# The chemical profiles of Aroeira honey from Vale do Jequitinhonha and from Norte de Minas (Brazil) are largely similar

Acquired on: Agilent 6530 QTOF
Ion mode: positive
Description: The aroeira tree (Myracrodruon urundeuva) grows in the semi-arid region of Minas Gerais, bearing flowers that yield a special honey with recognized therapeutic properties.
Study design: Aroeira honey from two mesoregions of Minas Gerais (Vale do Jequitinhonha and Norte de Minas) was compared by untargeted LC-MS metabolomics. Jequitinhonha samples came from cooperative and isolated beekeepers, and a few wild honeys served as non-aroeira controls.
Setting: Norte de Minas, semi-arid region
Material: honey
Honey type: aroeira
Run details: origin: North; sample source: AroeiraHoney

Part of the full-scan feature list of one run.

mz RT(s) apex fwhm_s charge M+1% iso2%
103.053 517 1.5e3 5 - - -
429.170 517 1.1e3 7 - - -
465.187 517 3.2e3 4 1 26 -
375.155 517 2.4e3 5 - - -
399.127 517 1.2e3 12 - - -
533.223 518 1.1e3 5 - - -
244.097 518 1.2e3 3 - - -
325.274 518 1.2e3 7 - - -
579.299 518 1.1e3 4 - - -
233.136 518 1.0e3 12 - - -
353.121 519 5.0e3 5 - - -
315.156 519 3.0e3 7 1 26 -
186.148 519 1.3e3 8 - - -
217.104 519 1.1e3 11 - - -
279.160 519 1.9e3 11 - - -
280.145 519 1.7e3 6 - - -
114.950 519 1.3e3 6 - - -
425.213 519 1.1e3 5 - - -
277.180 519 1.1e3 5 - - -
297.241 520 3.9e3 6 1 20 -
365.135 520 2.1e3 6 1 39 -
151.112 520 1.6e3 5 - - -
261.041 520 1.5e3 5 - - -
406.136 520 1.4e3 3 - - -
341.268 520 1.4e3 10 - - -
129.054 520 1.3e3 20 - - -
431.181 520 1.1e3 10 - - -
133.065 520 1.1e3 9 - - -
387.157 520 1.0e3 7 - - -
349.099 520 1.4e3 20 - - -
340.168 520 1.3e3 5 - - -
245.102 520 1.1e3 10 - - -
138.964 520 1.1e3 14 - - -
405.166 521 3.6e3 4 - - -
161.060 521 2.8e3 17 - - -
297.089 521 1.6e3 5 - - -
924.017 521 1.4e3 8 - - -
105.034 521 1.3e3 4 - - -
127.040 521 1.2e3 15 - - -
347.124 521 3.2e3 24 - - -
287.104 521 3.0e3 5 - - -
391.285 521 2.9e3 13 - - -
261.132 521 1.9e3 11 - - -
179.073 521 1.2e3 3 - - -
167.035 522 1.6e3 14 - - -
275.147 522 4.5e3 7 - - -
256.108 522 4.4e3 4 - - -
267.123 522 1.2e3 3 - - -
441.296 522 1.1e3 6 - - -
113.964 523 1.8e3 25 - - -
283.109 523 1.4e3 6 - - -
241.096 523 1.2e3 4 - - -
329.117 523 1.1e3 2 - - -
109.070 523 1.1e3 7 - - -
127.074 523 1.0e3 5 - - -
265.023 523 1.2e3 22 - - -
158.061 524 1.6e3 7 - - -
265.025 524 1.2e3 9 - - -
271.109 524 3.1e3 4 - - -
319.131 524 1.2e3 7 - - -
349.139 525 1.4e3 9 - - -
198.079 525 1.2e3 3 - - -
229.071 525 1.1e3 7 - - -
211.087 525 3.6e3 4 1 19 -
116.931 525 1.5e3 14 - - -
134.894 526 1.5e3 12 - - -
122.056 526 1.1e3 7 - - -
347.083 526 1.5e3 12 - - -
513.157 526 1.3e3 3 - - -
152.981 526 1.2e3 30 - - -
152.905 526 1.2e3 9 - - -
299.106 527 1.7e3 8 - - -
263.139 527 1.4e3 6 - - -
141.957 527 1.2e3 4 - - -
345.046 527 1.0e3 6 - - -
266.130 527 4.4e3 5 - - -
155.154 527 3.5e3 13 - - -
499.143 527 2.8e3 5 - - -
107.073 528 3.8e3 14 - - -
376.104 528 1.3e3 6 - - -
161.099 528 1.1e3 4 - - -
397.329 528 1.1e3 4 - - -
121.029 528 3.7e3 5 - - -
376.099 528 1.7e3 8 - - -
261.045 528 1.4e3 7 - - -
245.081 528 1.3e3 7 - - -
295.167 528 1.2e3 4 - - -
123.117 529 2.2e3 4 - - -
579.294 529 1.4e3 4 - - -
111.044 529 1.2e3 19 - - -
315.157 529 3.4e3 10 - - -
243.095 529 1.6e3 3 - - -
169.123 529 1.4e3 5 - - -
463.171 529 1.2e3 3 - - -
151.112 530 1.8e3 4 - - -
384.195 530 1.3e3 5 - - -
201.124 530 1.1e3 13 - - -
376.200 530 1.1e3 5 - - -
341.066 530 1.1e3 4 - - -
329.172 530 3.8e3 9 - - -
943.993 530 2.9e3 8 - - -
345.043 530 1.9e3 9 - - -
681.223 530 1.9e3 6 - - -
365.135 530 1.4e3 4 - - -
379.283 530 1.1e3 9 - - -
209.115 531 2.8e3 5 - - -
387.146 531 2.2e3 4 - - -
313.176 531 2.2e3 9 - - -
407.138 531 2.0e3 5 - - -
135.081 531 1.6e3 5 - - -
321.092 531 1.6e3 3 - - -
256.950 531 1.3e3 8 - - -
351.093 531 1.2e3 12 - - -
128.143 531 1.1e3 12 - - -
254.951 531 4.3e3 6 - - -
235.028 531 2.6e3 8 - - -
441.299 531 1.7e3 9 - - -
359.133 531 1.7e3 9 - - -
222.016 531 1.7e3 7 - - -
307.150 531 1.6e3 6 - - -
425.211 531 1.6e3 6 - - -
175.008 531 1.4e3 4 - - -
191.001 531 1.3e3 4 - - -
353.122 531 1.3e3 4 - - -
429.170 531 1.2e3 8 - - -
225.993 531 1.2e3 3 - - -
266.982 531 1.2e3 7 - - -
138.097 531 1.1e3 5 - - -
507.206 531 1.1e3 4 - - -
264.980 532 4.1e3 6 - - -
156.034 532 3.9e3 5 - - -
193.017 532 3.5e3 4 - - -
136.076 532 3.5e3 5 - - -
176.041 532 3.0e3 3 - - -
449.076 532 2.8e3 5 - - -
623.078 532 2.6e3 5 - - -
501.047 532 2.5e3 5 - - -
345.152 532 2.3e3 3 - - -
147.983 532 2.3e3 7 - - -
207.032 532 2.2e3 8 - - -
357.118 532 2.2e3 4 - - -
108.057 532 2.0e3 5 - - -
148.051 532 1.8e3 6 - - -
263.023 532 1.7e3 6 - - -
134.035 532 1.4e3 6 - - -
206.037 532 1.4e3 6 - - -
151.074 532 1.4e3 6 - - -
551.137 532 1.2e3 4 - - -
549.107 532 1.2e3 4 - - -
601.099 532 1.1e3 3 - - -
316.953 532 1.1e3 4 - - -
255.112 532 1.1e3 3 - - -
523.027 532 1.1e3 5 - - -
300.979 533 4.9e3 6 1 19 -
208.990 533 4.7e3 6 - - -
569.149 533 4.7e3 4 1 44 -
431.068 533 4.7e3 4 1 28 -
393.298 533 4.6e3 17 1 34 -
629.093 533 4.2e3 5 1 38 -
253.029 533 4.0e3 7 - - -
105.040 533 2.9e3 6 - - -
162.039 533 2.8e3 6 - - -
360.107 533 2.6e3 4 - - -
805.133 533 2.6e3 4 1 61 -
401.075 533 2.3e3 5 - - -
833.134 533 2.2e3 5 1 41 -
148.036 533 2.1e3 4 - - -
827.116 533 2.1e3 5 - - -
589.117 533 2.0e3 5 - - -
565.123 533 1.9e3 4 - - -
154.045 533 1.8e3 3 - - -
119.051 533 1.6e3 3 - - -
538.141 533 1.6e3 4 - - -
535.119 533 1.6e3 3 - - -
329.108 533 1.6e3 4 - - -
389.082 533 1.5e3 5 - - -
210.961 533 1.5e3 6 - - -
589.194 533 1.5e3 4 - - -
483.033 533 1.3e3 6 - - -
167.033 533 1.2e3 8 - - -
162.542 533 1.2e3 3 - - -
545.012 533 1.1e3 5 - - -
789.158 533 1.1e3 3 - - -
330.177 533 1.1e3 11 - - -
415.087 533 1.1e3 3 - - -
275.130 533 1.0e3 3 - - -
111.091 533 1.0e3 11 - - -
425.053 533 4.9e3 6 1 24 -
583.131 533 3.2e3 4 1 39 -
225.035 533 3.0e3 7 - - -
143.048 533 2.2e3 4 - - -
225.108 533 2.0e3 13 - - -
107.050 533 1.9e3 9 - - -
102.506 533 1.6e3 7 - - -
635.107 533 1.5e3 4 - - -
535.236 533 1.5e3 5 - - -
281.025 533 1.4e3 7 - - -
243.113 533 1.3e3 6 - - -
148.990 533 1.3e3 6 - - -
133.028 533 1.2e3 5 - - -
